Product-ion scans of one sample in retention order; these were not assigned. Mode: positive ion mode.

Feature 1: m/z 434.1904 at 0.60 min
```text
434.184 : 100
358.172 : 11
293.110 : 10
127.086 : 9
330.167 : 9
369.900 : 8
353.981 : 7
169.092 : 7
338.081 : 7
153.100 : 6
418.912 : 6
175.088 : 6
335.010 : 6
305.130 : 5
```

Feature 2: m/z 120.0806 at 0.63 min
```text
120.081 : 100
103.054 : 11
```

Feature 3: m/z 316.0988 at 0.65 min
```text
154.050 : 100
136.039 : 30
85.029 : 20
316.103 : 20
298.099 : 15
127.039 : 11
145.047 : 10
163.060 : 9
146.050 : 6
153.048 : 5
178.051 : 5
279.136 : 5
314.219 : 5
196.064 : 4
```

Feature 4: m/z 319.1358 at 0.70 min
```text
319.136 : 100
297.027 : 8
87.044 : 8
317.224 : 8
317.125 : 7
154.056 : 7
89.061 : 6
148.049 : 6
158.067 : 6
300.079 : 5
303.131 : 5
151.092 : 5
155.053 : 5
188.093 : 5
```

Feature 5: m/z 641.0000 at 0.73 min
```text
602.025 : 100
525.093 : 45
520.031 : 38
331.058 : 31
309.042 : 27
560.960 : 27
143.084 : 26
229.097 : 26
236.048 : 26
425.024 : 25
573.806 : 23
442.928 : 22
247.933 : 21
444.191 : 21
```

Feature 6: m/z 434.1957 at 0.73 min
```text
169.101 : 100
201.069 : 68
257.194 : 66
129.135 : 65
272.137 : 54
390.994 : 51
388.098 : 46
392.177 : 46
146.163 : 42
369.941 : 41
321.113 : 39
266.094 : 38
87.964 : 37
232.141 : 37
```

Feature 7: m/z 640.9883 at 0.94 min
```text
602.020 : 100
432.894 : 80
333.962 : 78
434.333 : 78
452.377 : 78
204.976 : 73
400.812 : 73
540.007 : 70
229.066 : 67
542.149 : 67
601.963 : 67
439.015 : 60
541.992 : 55
616.916 : 55
```

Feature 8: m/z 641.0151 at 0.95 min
```text
602.017 : 100
582.022 : 39
602.949 : 38
631.005 : 37
377.329 : 33
459.986 : 32
574.034 : 30
603.015 : 30
209.950 : 28
331.958 : 25
278.049 : 25
329.955 : 24
493.497 : 24
565.004 : 24
```

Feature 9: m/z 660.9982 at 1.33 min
```text
468.918 : 100
468.982 : 94
541.857 : 77
523.973 : 69
400.043 : 66
507.253 : 63
656.786 : 63
466.983 : 60
633.779 : 60
397.020 : 57
346.941 : 54
294.982 : 51
415.185 : 51
359.200 : 49
```

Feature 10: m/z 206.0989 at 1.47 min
```text
188.072 : 100
146.059 : 28
118.067 : 12
132.080 : 5
189.080 : 4
159.093 : 4
139.051 : 4
144.083 : 4
170.059 : 4
144.047 : 3
147.066 : 2
```

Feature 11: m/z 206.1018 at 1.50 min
```text
188.071 : 100
146.061 : 44
189.075 : 13
118.065 : 9
159.094 : 9
144.079 : 6
132.080 : 5
143.075 : 5
147.064 : 3
117.052 : 2
115.056 : 2
```

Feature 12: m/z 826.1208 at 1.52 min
```text
622.030 : 100
205.095 : 41
188.070 : 35
329.967 : 15
788.616 : 15
558.017 : 13
644.013 : 12
339.767 : 12
622.968 : 12
623.022 : 11
516.974 : 9
469.917 : 9
516.779 : 9
309.956 : 8
```

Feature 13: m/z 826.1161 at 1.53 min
```text
622.026 : 100
205.099 : 26
623.031 : 24
621.962 : 15
503.140 : 14
188.074 : 12
440.811 : 11
622.166 : 11
764.938 : 10
351.965 : 9
252.925 : 8
316.950 : 8
351.028 : 8
232.982 : 8
```

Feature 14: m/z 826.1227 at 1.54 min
```text
622.029 : 100
623.030 : 23
205.095 : 19
119.087 : 7
189.078 : 6
801.090 : 6
285.947 : 5
80.946 : 5
477.993 : 5
725.917 : 5
623.620 : 5
212.915 : 4
274.928 : 4
670.023 : 4
```

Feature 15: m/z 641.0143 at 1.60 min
```text
602.025 : 100
410.132 : 64
594.862 : 62
556.234 : 57
344.941 : 52
163.029 : 48
276.011 : 47
334.754 : 45
508.705 : 45
351.954 : 43
535.855 : 43
185.153 : 40
286.811 : 38
391.001 : 38
```

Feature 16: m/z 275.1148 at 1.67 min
```text
234.968 : 100
230.038 : 88
228.009 : 67
271.989 : 65
157.087 : 63
155.976 : 59
209.984 : 59
257.970 : 49
231.062 : 45
257.949 : 45
173.076 : 43
252.962 : 43
252.999 : 41
165.004 : 39
```

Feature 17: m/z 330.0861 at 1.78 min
```text
311.066 : 100
293.056 : 87
249.067 : 22
294.059 : 17
312.070 : 17
265.061 : 12
196.039 : 10
193.075 : 8
224.032 : 7
266.065 : 6
250.071 : 5
192.066 : 5
168.045 : 4
313.073 : 4
```

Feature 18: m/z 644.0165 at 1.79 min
```text
641.003 : 100
602.029 : 45
641.498 : 42
207.051 : 24
287.951 : 20
538.033 : 20
321.208 : 19
335.111 : 19
614.876 : 17
330.967 : 17
524.141 : 16
330.068 : 16
602.968 : 16
534.545 : 15
```

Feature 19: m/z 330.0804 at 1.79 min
```text
293.055 : 100
311.067 : 84
312.065 : 26
265.056 : 22
330.078 : 17
249.065 : 13
294.058 : 10
196.038 : 10
221.068 : 9
250.075 : 9
266.066 : 7
192.067 : 6
168.044 : 5
283.072 : 5
```

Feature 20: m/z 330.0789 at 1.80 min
```text
311.068 : 100
293.056 : 70
330.079 : 34
249.064 : 22
265.061 : 18
294.058 : 18
312.071 : 14
196.039 : 7
192.070 : 7
193.074 : 6
209.069 : 5
283.069 : 4
221.070 : 4
237.064 : 4
```

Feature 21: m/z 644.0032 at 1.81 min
```text
644.011 : 100
602.022 : 11
641.018 : 11
324.010 : 6
435.983 : 6
528.836 : 5
288.113 : 5
641.509 : 5
300.960 : 5
456.815 : 5
619.773 : 5
192.054 : 5
269.977 : 5
392.850 : 5
```

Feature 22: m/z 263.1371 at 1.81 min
```text
261.131 : 100
263.136 : 24
180.939 : 7
204.877 : 7
136.933 : 5
221.043 : 5
155.969 : 4
```

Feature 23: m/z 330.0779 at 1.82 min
```text
311.066 : 100
293.055 : 68
330.082 : 31
312.068 : 25
265.062 : 24
249.065 : 18
294.058 : 15
193.074 : 5
209.074 : 5
192.070 : 4
237.068 : 4
224.031 : 4
266.058 : 3
196.039 : 3
```

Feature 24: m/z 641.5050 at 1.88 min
```text
602.023 : 100
416.926 : 62
562.010 : 62
414.959 : 58
395.044 : 49
641.499 : 49
456.987 : 45
615.126 : 43
158.104 : 41
252.928 : 41
417.120 : 41
469.877 : 41
321.104 : 40
407.071 : 40
```

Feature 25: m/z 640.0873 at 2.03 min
```text
445.033 : 100
444.027 : 50
383.031 : 27
446.033 : 14
427.020 : 10
401.049 : 8
384.033 : 8
443.032 : 7
463.043 : 6
218.039 : 6
223.998 : 5
447.030 : 5
205.989 : 4
463.072 : 4
```

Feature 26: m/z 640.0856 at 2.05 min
```text
445.031 : 100
444.028 : 36
383.032 : 26
427.026 : 24
446.037 : 17
134.061 : 15
443.034 : 13
463.044 : 12
384.034 : 11
382.027 : 11
401.043 : 10
442.019 : 8
218.043 : 8
267.989 : 7
```

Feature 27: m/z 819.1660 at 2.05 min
```text
447.072 : 100
624.115 : 49
385.073 : 38
448.073 : 30
429.061 : 26
270.028 : 17
403.079 : 17
208.030 : 15
625.115 : 14
226.040 : 13
252.018 : 9
190.019 : 8
386.067 : 6
404.078 : 5
```

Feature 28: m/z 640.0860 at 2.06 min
```text
445.035 : 100
383.032 : 34
444.024 : 29
446.034 : 22
178.050 : 17
447.038 : 13
218.040 : 13
279.998 : 10
384.027 : 10
357.038 : 8
269.000 : 8
369.992 : 8
360.014 : 7
224.002 : 7
```

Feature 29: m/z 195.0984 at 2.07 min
```text
178.050 : 100
136.039 : 50
108.044 : 5
152.069 : 5
179.051 : 2
```

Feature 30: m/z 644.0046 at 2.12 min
```text
644.011 : 100
641.007 : 12
641.553 : 9
602.024 : 9
344.077 : 5
219.094 : 5
467.130 : 5
506.254 : 5
113.099 : 5
373.241 : 4
507.560 : 4
309.961 : 4
329.907 : 4
459.979 : 4
```

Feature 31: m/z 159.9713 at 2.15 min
```text
126.045 : 100
113.037 : 71
139.054 : 71
148.058 : 60
126.005 : 43
141.096 : 41
109.024 : 40
145.018 : 35
119.001 : 31
135.972 : 31
153.960 : 31
159.968 : 29
112.964 : 22
95.943 : 21
```

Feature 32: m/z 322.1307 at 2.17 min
```text
320.143 : 100
262.135 : 10
319.130 : 9
314.888 : 9
261.135 : 7
198.136 : 7
163.044 : 6
259.997 : 6
266.151 : 6
226.052 : 6
233.967 : 6
245.077 : 6
255.026 : 6
165.025 : 5
```

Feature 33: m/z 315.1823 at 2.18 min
```text
297.153 : 100
103.041 : 43
89.058 : 37
163.096 : 25
251.151 : 23
133.086 : 20
175.095 : 16
87.042 : 15
279.137 : 12
177.118 : 12
298.174 : 11
86.097 : 10
131.068 : 9
283.179 : 9
```

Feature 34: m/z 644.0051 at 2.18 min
```text
644.012 : 100
641.001 : 25
602.001 : 11
336.102 : 10
318.097 : 10
545.169 : 10
642.240 : 10
382.672 : 9
432.098 : 9
641.510 : 9
641.972 : 8
256.097 : 8
459.485 : 7
298.036 : 7
```

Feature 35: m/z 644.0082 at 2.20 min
```text
644.011 : 100
641.003 : 32
602.037 : 12
390.975 : 10
407.348 : 8
479.983 : 8
500.445 : 8
427.398 : 8
243.998 : 7
596.810 : 7
226.969 : 7
247.080 : 7
582.945 : 7
163.012 : 6
```

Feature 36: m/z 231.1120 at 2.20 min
```text
231.110 : 100
158.096 : 75
214.087 : 31
188.068 : 24
143.068 : 15
168.083 : 13
159.102 : 11
159.050 : 10
146.065 : 9
81.033 : 8
185.108 : 8
213.109 : 8
96.083 : 7
165.984 : 7
```

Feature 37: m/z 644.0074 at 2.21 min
```text
644.007 : 100
641.001 : 17
602.023 : 9
187.115 : 7
355.947 : 7
560.064 : 7
641.239 : 7
306.021 : 7
308.052 : 7
556.107 : 7
624.040 : 6
338.812 : 6
389.066 : 6
566.757 : 6
```

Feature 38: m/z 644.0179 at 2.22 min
```text
602.027 : 100
509.147 : 58
308.989 : 49
232.117 : 47
241.872 : 47
541.962 : 46
592.963 : 46
233.029 : 44
166.084 : 43
581.168 : 40
197.083 : 36
282.907 : 36
499.174 : 35
619.089 : 35
```

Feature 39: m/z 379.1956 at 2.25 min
```text
379.190 : 100
377.154 : 21
199.140 : 7
282.085 : 7
192.105 : 7
355.192 : 6
149.057 : 6
261.121 : 6
248.138 : 5
216.009 : 5
231.111 : 5
235.066 : 5
290.990 : 5
201.116 : 5
```

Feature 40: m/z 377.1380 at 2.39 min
```text
377.140 : 100
319.140 : 14
359.147 : 13
255.075 : 8
244.106 : 7
100.042 : 7
189.049 : 7
134.063 : 6
241.083 : 6
323.062 : 6
337.985 : 6
114.034 : 6
349.233 : 6
187.028 : 6
```

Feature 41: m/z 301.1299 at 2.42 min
```text
131.092 : 100
114.130 : 97
144.104 : 75
255.051 : 70
176.997 : 67
180.951 : 67
198.080 : 67
240.886 : 67
231.028 : 57
239.123 : 57
109.098 : 55
135.045 : 55
215.100 : 52
219.794 : 52
```

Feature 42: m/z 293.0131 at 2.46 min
```text
293.011 : 100
202.107 : 18
193.140 : 12
234.941 : 10
123.118 : 9
143.092 : 8
270.814 : 8
89.066 : 7
271.061 : 7
235.056 : 7
124.073 : 6
180.103 : 6
240.050 : 6
275.069 : 6
```

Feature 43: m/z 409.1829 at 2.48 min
```text
407.188 : 100
409.181 : 75
349.178 : 7
167.058 : 6
407.126 : 3
321.129 : 3
361.133 : 3
299.019 : 3
140.023 : 3
298.120 : 3
252.742 : 3
288.111 : 3
377.997 : 3
184.093 : 2
```

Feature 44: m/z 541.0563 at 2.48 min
```text
271.031 : 100
156.012 : 43
272.033 : 12
273.027 : 7
157.016 : 6
```

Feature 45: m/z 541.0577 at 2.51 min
```text
271.031 : 100
156.011 : 37
272.029 : 19
273.025 : 9
116.028 : 9
457.256 : 7
158.010 : 5
518.981 : 4
436.216 : 4
509.203 : 4
522.130 : 4
445.242 : 4
459.285 : 4
461.250 : 4
```

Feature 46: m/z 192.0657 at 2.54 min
```text
192.067 : 100
167.976 : 29
162.991 : 13
148.042 : 8
170.915 : 8
131.932 : 7
139.980 : 7
137.039 : 7
173.069 : 7
189.070 : 6
136.024 : 6
145.063 : 5
120.957 : 4
```

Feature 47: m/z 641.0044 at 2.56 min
```text
602.034 : 100
641.010 : 79
611.370 : 55
579.168 : 53
490.025 : 45
564.460 : 45
330.163 : 42
371.964 : 42
372.949 : 42
239.063 : 39
393.214 : 39
309.032 : 38
369.099 : 38
447.850 : 38
```

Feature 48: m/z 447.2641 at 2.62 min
```text
429.233 : 100
133.085 : 38
103.038 : 36
89.060 : 30
430.239 : 29
207.124 : 13
87.043 : 12
191.092 : 11
393.201 : 11
235.119 : 10
177.111 : 9
447.264 : 9
221.149 : 7
279.143 : 7
```

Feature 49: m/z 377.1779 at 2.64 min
```text
377.181 : 100
335.167 : 18
375.195 : 15
232.106 : 13
306.925 : 12
149.010 : 11
110.120 : 11
313.132 : 10
110.068 : 9
359.086 : 9
123.063 : 9
133.097 : 9
295.110 : 9
334.178 : 9
```

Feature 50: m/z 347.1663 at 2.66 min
```text
347.168 : 100
345.153 : 13
327.136 : 10
187.147 : 9
203.047 : 7
157.089 : 7
249.125 : 6
135.080 : 5
156.140 : 5
330.064 : 5
345.084 : 5
86.098 : 5
225.070 : 5
270.112 : 5
```

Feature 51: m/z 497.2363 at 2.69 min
```text
497.235 : 100
495.240 : 64
247.081 : 6
320.108 : 5
417.701 : 5
254.270 : 5
292.165 : 4
440.140 : 4
453.232 : 4
321.291 : 4
257.077 : 4
351.128 : 4
437.244 : 4
235.149 : 3
```

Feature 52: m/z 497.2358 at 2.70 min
```text
497.235 : 100
495.241 : 71
437.239 : 5
456.171 : 3
135.069 : 3
438.242 : 3
124.077 : 3
229.158 : 3
375.175 : 2
439.084 : 2
233.068 : 2
266.084 : 2
494.167 : 2
166.986 : 2
```

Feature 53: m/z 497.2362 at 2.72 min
```text
495.242 : 100
497.239 : 20
437.236 : 7
438.237 : 2
```

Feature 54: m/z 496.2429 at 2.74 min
```text
496.244 : 100
437.234 : 63
438.233 : 12
256.010 : 4
465.283 : 4
407.192 : 4
302.165 : 4
363.115 : 3
161.111 : 3
393.189 : 3
494.215 : 3
361.078 : 3
131.066 : 3
433.180 : 3
```

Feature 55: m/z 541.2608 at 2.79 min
```text
541.263 : 100
539.267 : 62
539.189 : 4
258.012 : 4
495.235 : 3
322.137 : 3
353.128 : 3
295.051 : 3
252.754 : 3
243.059 : 2
447.288 : 2
395.189 : 2
337.197 : 2
128.046 : 2
```

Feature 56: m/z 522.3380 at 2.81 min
```text
503.307 : 100
520.334 : 95
133.086 : 53
89.060 : 49
504.308 : 25
177.111 : 24
221.140 : 7
522.338 : 6
459.282 : 3
505.312 : 3
265.167 : 3
87.044 : 3
353.219 : 3
134.089 : 2
```

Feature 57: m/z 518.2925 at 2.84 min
```text
503.312 : 100
133.085 : 80
177.114 : 55
89.058 : 40
103.036 : 32
323.174 : 29
504.299 : 21
471.272 : 19
504.340 : 19
219.131 : 18
279.149 : 17
227.111 : 17
387.908 : 16
225.127 : 13
```

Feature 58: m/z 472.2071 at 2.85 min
```text
317.114 : 100
472.209 : 37
299.102 : 29
318.118 : 25
335.124 : 25
317.066 : 17
281.087 : 12
423.165 : 12
438.153 : 11
138.093 : 10
311.872 : 10
300.106 : 10
162.016 : 9
301.141 : 8
```

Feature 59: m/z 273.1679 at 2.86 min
```text
273.166 : 100
254.004 : 7
116.069 : 7
249.061 : 6
257.186 : 6
184.074 : 6
266.908 : 6
85.103 : 5
89.058 : 5
229.107 : 5
251.056 : 5
213.044 : 4
267.114 : 4
247.093 : 3
```

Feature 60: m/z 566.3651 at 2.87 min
```text
564.358 : 100
547.333 : 72
89.059 : 37
133.086 : 36
177.113 : 18
548.335 : 17
566.364 : 8
221.139 : 6
549.336 : 3
175.095 : 3
178.116 : 2
309.190 : 2
90.062 : 2
353.215 : 2
```

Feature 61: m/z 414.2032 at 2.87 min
```text
414.205 : 100
273.121 : 79
277.116 : 36
255.113 : 27
260.091 : 20
200.071 : 19
278.126 : 18
124.072 : 15
274.119 : 15
138.088 : 13
213.104 : 12
393.930 : 8
197.070 : 8
275.100 : 7
```

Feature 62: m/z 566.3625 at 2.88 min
```text
564.359 : 100
547.332 : 68
89.060 : 39
133.085 : 34
548.337 : 19
177.112 : 18
566.366 : 6
221.139 : 5
87.044 : 5
549.337 : 4
265.162 : 4
309.189 : 2
134.089 : 2
459.284 : 2
```

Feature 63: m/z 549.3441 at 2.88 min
```text
547.334 : 100
133.085 : 92
89.060 : 72
177.112 : 56
221.138 : 23
265.162 : 13
309.189 : 9
134.088 : 8
178.117 : 7
549.341 : 6
131.070 : 6
459.279 : 5
175.096 : 5
87.044 : 5
```

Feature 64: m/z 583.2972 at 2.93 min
```text
583.296 : 100
525.285 : 12
581.273 : 3
276.202 : 3
563.317 : 3
91.054 : 3
526.298 : 3
526.097 : 3
547.252 : 3
190.171 : 3
479.209 : 3
302.134 : 2
533.555 : 2
543.639 : 2
```

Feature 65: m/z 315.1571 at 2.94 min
```text
315.158 : 100
89.058 : 16
233.071 : 11
174.073 : 11
205.092 : 9
177.113 : 8
133.084 : 8
189.046 : 8
293.147 : 8
218.103 : 5
175.097 : 4
145.009 : 4
196.086 : 4
144.077 : 4
```

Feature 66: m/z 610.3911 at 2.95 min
```text
608.385 : 100
591.359 : 41
133.086 : 22
89.059 : 15
592.362 : 13
177.112 : 10
610.392 : 8
221.140 : 3
593.366 : 3
```

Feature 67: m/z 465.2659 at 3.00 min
```text
465.266 : 100
463.246 : 53
277.105 : 8
287.154 : 8
299.106 : 8
224.094 : 7
337.177 : 7
243.153 : 7
183.024 : 7
87.039 : 7
172.042 : 7
313.147 : 7
113.118 : 6
261.131 : 6
```

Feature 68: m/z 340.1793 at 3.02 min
```text
340.178 : 100
338.170 : 2
241.111 : 1
325.133 : 1
338.677 : 1
164.076 : 1
144.075 : 1
232.126 : 1
127.086 : 1
247.093 : 1
241.147 : 1
247.012 : 1
317.147 : 1
133.084 : 1
```

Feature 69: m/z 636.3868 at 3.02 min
```text
133.086 : 100
89.059 : 85
177.113 : 61
636.386 : 34
221.136 : 19
353.219 : 10
265.164 : 9
87.043 : 9
397.243 : 8
591.361 : 7
175.097 : 7
327.208 : 7
309.189 : 6
134.089 : 6
```

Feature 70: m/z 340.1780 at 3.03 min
```text
340.179 : 100
89.060 : 5
144.076 : 5
338.166 : 4
133.085 : 3
147.836 : 2
166.088 : 2
221.129 : 2
234.078 : 2
237.059 : 2
316.159 : 2
155.153 : 2
321.131 : 2
324.237 : 2
```

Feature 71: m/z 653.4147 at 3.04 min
```text
89.059 : 100
653.415 : 86
635.384 : 85
133.086 : 82
636.386 : 32
177.113 : 27
637.384 : 11
131.070 : 10
178.114 : 9
221.136 : 8
650.367 : 8
117.091 : 6
265.167 : 5
90.061 : 5
```

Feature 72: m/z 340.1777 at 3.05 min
```text
340.179 : 100
89.060 : 9
329.692 : 9
325.076 : 8
337.664 : 6
203.071 : 6
263.116 : 6
323.137 : 6
162.056 : 5
188.104 : 5
175.063 : 5
176.018 : 5
90.063 : 5
133.069 : 5
```

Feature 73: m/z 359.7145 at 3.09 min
```text
89.060 : 100
133.085 : 43
166.089 : 36
351.201 : 36
188.103 : 34
177.111 : 21
232.129 : 20
283.177 : 17
255.237 : 12
227.179 : 11
144.074 : 10
351.703 : 8
210.117 : 8
127.116 : 7
```

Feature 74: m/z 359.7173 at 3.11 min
```text
133.083 : 100
89.058 : 99
144.076 : 80
166.091 : 66
351.203 : 51
188.102 : 50
210.118 : 48
251.085 : 40
340.211 : 35
177.108 : 34
232.129 : 31
207.090 : 28
255.241 : 25
217.105 : 23
```

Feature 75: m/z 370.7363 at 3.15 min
```text
133.086 : 100
89.060 : 93
177.112 : 56
362.223 : 27
124.082 : 20
166.092 : 19
221.137 : 17
199.126 : 16
144.077 : 14
102.067 : 14
80.054 : 13
155.100 : 12
362.727 : 10
243.149 : 8
```

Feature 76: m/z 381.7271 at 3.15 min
```text
89.058 : 100
133.086 : 77
188.103 : 62
166.093 : 56
144.078 : 55
373.213 : 55
177.113 : 36
232.129 : 28
210.114 : 27
373.716 : 24
221.135 : 17
102.068 : 14
276.158 : 14
362.732 : 13
```

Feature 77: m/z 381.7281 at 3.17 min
```text
133.084 : 100
166.090 : 75
177.114 : 73
89.059 : 68
373.214 : 65
210.117 : 56
188.104 : 53
232.131 : 43
373.717 : 38
167.092 : 32
239.122 : 26
120.082 : 24
351.203 : 24
276.153 : 23
```

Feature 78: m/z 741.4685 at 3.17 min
```text
741.467 : 100
133.085 : 64
723.429 : 63
89.058 : 61
177.111 : 24
134.089 : 18
175.099 : 17
724.443 : 16
87.042 : 14
178.117 : 12
582.812 : 12
692.303 : 10
683.093 : 9
334.187 : 9
```

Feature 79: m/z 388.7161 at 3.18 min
```text
103.040 : 100
89.061 : 94
112.085 : 59
133.088 : 56
380.210 : 54
151.067 : 48
239.116 : 48
276.153 : 47
144.076 : 44
254.148 : 44
177.112 : 42
235.113 : 40
371.700 : 31
254.024 : 28
```

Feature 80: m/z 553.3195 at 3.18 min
```text
553.317 : 100
551.299 : 60
191.019 : 8
551.235 : 7
508.600 : 6
509.900 : 6
248.210 : 6
392.110 : 5
515.257 : 5
219.077 : 5
550.324 : 5
103.077 : 5
303.117 : 5
447.127 : 5
```

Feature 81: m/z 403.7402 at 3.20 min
```text
89.060 : 100
133.087 : 88
395.226 : 70
210.117 : 53
188.103 : 49
177.112 : 46
144.077 : 43
166.091 : 34
232.131 : 32
254.144 : 22
384.237 : 21
384.735 : 20
395.730 : 19
221.138 : 15
```

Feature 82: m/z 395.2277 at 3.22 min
```text
89.059 : 100
133.084 : 88
177.113 : 41
166.091 : 39
144.077 : 35
188.105 : 26
199.128 : 23
178.118 : 15
124.074 : 13
155.099 : 12
221.134 : 12
210.110 : 10
395.223 : 10
293.078 : 10
```

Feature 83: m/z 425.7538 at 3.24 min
```text
133.086 : 100
89.059 : 93
417.242 : 64
177.112 : 46
188.103 : 40
166.091 : 36
232.131 : 36
210.115 : 26
221.135 : 19
406.250 : 15
144.075 : 13
80.053 : 13
254.140 : 12
417.745 : 12
```

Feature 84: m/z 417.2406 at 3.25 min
```text
89.059 : 100
133.085 : 82
177.112 : 46
188.103 : 35
166.090 : 30
155.098 : 23
144.077 : 20
221.141 : 18
199.124 : 14
210.115 : 13
265.165 : 11
90.061 : 9
243.155 : 8
80.053 : 7
```

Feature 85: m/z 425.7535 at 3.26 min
```text
89.059 : 100
133.086 : 79
417.241 : 47
177.113 : 31
232.128 : 30
166.090 : 29
188.105 : 28
210.116 : 24
417.742 : 23
221.138 : 22
254.142 : 22
276.155 : 15
144.077 : 13
243.155 : 11
```

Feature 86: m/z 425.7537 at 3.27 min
```text
133.085 : 100
89.059 : 93
417.239 : 72
166.091 : 62
144.077 : 61
177.112 : 40
210.114 : 37
254.143 : 32
188.105 : 29
199.132 : 24
90.067 : 23
243.151 : 22
232.138 : 19
151.069 : 19
```

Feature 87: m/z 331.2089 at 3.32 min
```text
331.208 : 100
329.194 : 13
329.135 : 4
240.088 : 3
311.064 : 3
198.165 : 2
182.082 : 2
213.083 : 2
237.180 : 2
313.200 : 2
225.158 : 2
153.001 : 2
174.988 : 2
238.074 : 2
```

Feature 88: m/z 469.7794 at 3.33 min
```text
89.060 : 100
133.085 : 85
461.266 : 47
188.102 : 47
221.136 : 38
177.111 : 38
232.130 : 36
166.086 : 31
144.077 : 31
210.115 : 30
461.767 : 30
254.144 : 22
450.777 : 18
458.782 : 15
```

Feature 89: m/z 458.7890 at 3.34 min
```text
133.086 : 100
89.059 : 92
177.111 : 75
199.126 : 29
221.137 : 26
166.090 : 23
144.077 : 18
210.114 : 16
243.153 : 15
188.103 : 14
457.233 : 12
265.161 : 12
232.129 : 10
134.088 : 10
```

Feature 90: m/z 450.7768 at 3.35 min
```text
133.086 : 100
89.059 : 95
177.111 : 53
155.100 : 28
199.125 : 15
134.087 : 12
221.139 : 12
124.081 : 11
146.094 : 11
243.151 : 9
102.068 : 9
80.054 : 8
265.159 : 6
111.071 : 6
```

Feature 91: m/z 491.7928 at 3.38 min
```text
133.086 : 100
89.060 : 79
483.280 : 67
177.112 : 58
188.101 : 41
483.780 : 41
232.130 : 33
166.091 : 33
254.142 : 18
491.799 : 18
210.115 : 18
472.794 : 17
472.294 : 15
439.250 : 15
```

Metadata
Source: Homo sapiens
Mass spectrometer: maXis
Study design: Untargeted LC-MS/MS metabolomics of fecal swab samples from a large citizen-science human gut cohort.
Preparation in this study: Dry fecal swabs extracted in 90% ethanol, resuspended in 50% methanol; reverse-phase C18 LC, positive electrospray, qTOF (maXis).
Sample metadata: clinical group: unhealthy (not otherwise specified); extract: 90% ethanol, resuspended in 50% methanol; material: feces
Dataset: AmericanGut3K dataset
